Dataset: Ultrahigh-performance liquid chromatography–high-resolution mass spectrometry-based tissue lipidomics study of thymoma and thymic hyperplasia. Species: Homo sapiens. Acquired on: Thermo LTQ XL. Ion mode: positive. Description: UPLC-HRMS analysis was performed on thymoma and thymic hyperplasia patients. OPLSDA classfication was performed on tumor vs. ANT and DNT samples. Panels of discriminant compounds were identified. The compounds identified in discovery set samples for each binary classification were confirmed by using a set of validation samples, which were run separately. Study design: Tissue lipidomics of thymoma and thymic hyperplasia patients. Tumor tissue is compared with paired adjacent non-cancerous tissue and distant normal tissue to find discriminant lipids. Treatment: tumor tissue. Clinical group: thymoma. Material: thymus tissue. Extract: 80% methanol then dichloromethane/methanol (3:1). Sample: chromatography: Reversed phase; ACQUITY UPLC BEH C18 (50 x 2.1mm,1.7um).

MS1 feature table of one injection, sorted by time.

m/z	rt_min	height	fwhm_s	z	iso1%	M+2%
754.485	0.66	3.2e4	5	1	48	-
429.429	0.66	3.0e4	4	-	-	-
800.680	0.66	2.4e4	20	-	-	-
618.378	0.66	1.7e4	7	-	-	-
315.500	0.66	1.2e4	4	-	-	-
300.202	0.66	1.2e4	7	-	-	-
246.153	0.67	9.9e4	8	-	-	-
274.297	0.67	9.1e4	6	-	-	-
286.310	0.67	7.2e4	8	-	-	-
274.301	0.67	5.1e4	8	2	39	-
200.172	0.67	4.0e4	17	-	-	-
200.237	0.67	2.8e4	4	-	-	-
540.305	0.67	1.8e4	10	-	-	-
130.086	0.67	1.7e4	19	-	-	-
287.269	0.67	1.6e4	9	-	-	-
488.299	0.67	1.6e4	6	-	-	-
186.222	0.67	1.2e4	6	-	-	-
256.257	0.67	1.1e4	14	-	-	-
291.243	0.67	1.1e4	8	-	-	-
316.285	0.68	9.3e4	6	1	12	28
274.247	0.68	6.4e4	4	-	-	-
274.315	0.68	3.7e4	8	-	-	-
264.066	0.68	1.9e4	30	-	-	-
453.199	0.68	1.8e4	9	-	-	-
345.203	0.68	1.7e4	5	-	-	-
283.839	0.68	1.1e4	4	-	-	-
294.243	0.70	3.2e4	5	-	-	-
434.383	0.70	1.6e4	4	-	-	-
384.286	0.70	1.0e4	5	-	-	-
301.178	0.71	6.2e4	4	-	-	-
370.295	0.71	5.1e4	7	-	-	-
324.274	0.71	3.1e4	5	-	-	-
256.263	0.71	3.0e4	7	-	-	-
200.174	0.71	2.6e4	17	-	-	-
750.433	0.71	1.7e4	6	-	-	-
344.280	0.71	1.7e4	6	-	-	-
716.507	0.71	1.6e4	4	-	-	-
150.058	0.71	1.2e4	7	-	-	-
748.416	0.71	1.2e4	7	-	-	-
414.227	0.71	1.1e4	6	-	-	-
396.310	0.73	3.5e4	7	1	33	-
638.328	0.73	3.1e4	7	1	26	-
641.364	0.73	2.8e4	6	1	42	-
263.222	0.73	2.4e4	4	-	-	-
328.357	0.73	1.5e4	4	-	-	-
297.290	0.73	1.4e4	10	-	-	-
546.373	0.73	1.3e4	7	-	-	-
685.391	0.73	1.3e4	6	-	-	-
620.435	0.74	6.3e4	6	1	26	-
597.338	0.74	6.1e4	5	-	-	-
502.347	0.74	3.6e4	6	1	18	-
315.301	0.74	3.6e4	6	-	-	-
258.280	0.74	3.3e4	6	-	-	-
440.336	0.74	2.9e4	8	-	-	-
270.244	0.74	2.6e4	8	-	-	-
664.461	0.74	2.3e4	6	1	38	-
397.200	0.74	2.2e4	7	-	-	-
435.156	0.74	1.8e4	6	-	-	-
986.659	0.74	1.7e4	5	1	44	-
338.228	0.74	1.4e4	10	-	-	-
964.565	0.74	1.4e4	4	-	-	-
528.409	0.74	1.3e4	5	-	-	-
308.198	0.74	1.3e4	4	-	-	-
484.383	0.74	1.2e4	7	-	-	-
376.320	0.74	1.1e4	5	-	-	-
498.258	0.74	1.1e4	7	-	-	-
553.312	0.76	1.1e5	6	1	24	-
274.185	0.76	4.5e4	7	-	-	-
480.334	0.76	4.5e4	6	2	67	-
458.321	0.76	4.2e4	5	2	46	-
942.633	0.76	3.6e4	6	1	51	-
422.326	0.76	3.3e4	6	1	25	-
302.299	0.76	3.2e4	5	-	-	-
919.538	0.76	2.9e4	7	1	51	-
317.115	0.76	2.3e4	5	-	-	-
149.064	0.76	2.1e4	6	-	-	-
314.342	0.76	2.0e4	7	-	-	-
787.459	0.77	1.1e5	5	1	36	-
279.159	0.77	9.6e4	6	1	10	-
831.484	0.77	8.4e4	6	1	32	-
318.241	0.77	8.3e4	6	1	11	-
898.607	0.77	7.6e4	6	1	56	-
526.290	0.77	5.4e4	12	-	-	-
875.510	0.77	5.0e4	6	1	56	-
506.252	0.77	4.1e4	5	-	-	-
449.286	0.77	3.9e4	5	1	30	-
493.312	0.77	2.4e4	6	-	-	-
568.338	0.77	2.1e4	5	-	-	-
392.316	0.77	1.6e4	6	-	-	-
466.351	0.77	1.4e4	5	-	-	-
272.295	0.77	1.1e4	7	-	-	-
1030.686	0.77	1.0e4	5	-	-	-
428.336	0.79	9.0e4	5	1	19	-
448.341	0.79	8.3e4	5	1	20	-
405.261	0.79	7.3e4	5	1	18	-
368.425	0.79	5.3e4	6	1	23	-
472.362	0.79	3.8e4	6	-	-	-
308.295	0.79	2.5e4	6	-	-	-
221.060	0.79	2.1e4	13	-	-	-
352.306	0.79	2.0e4	5	-	-	-
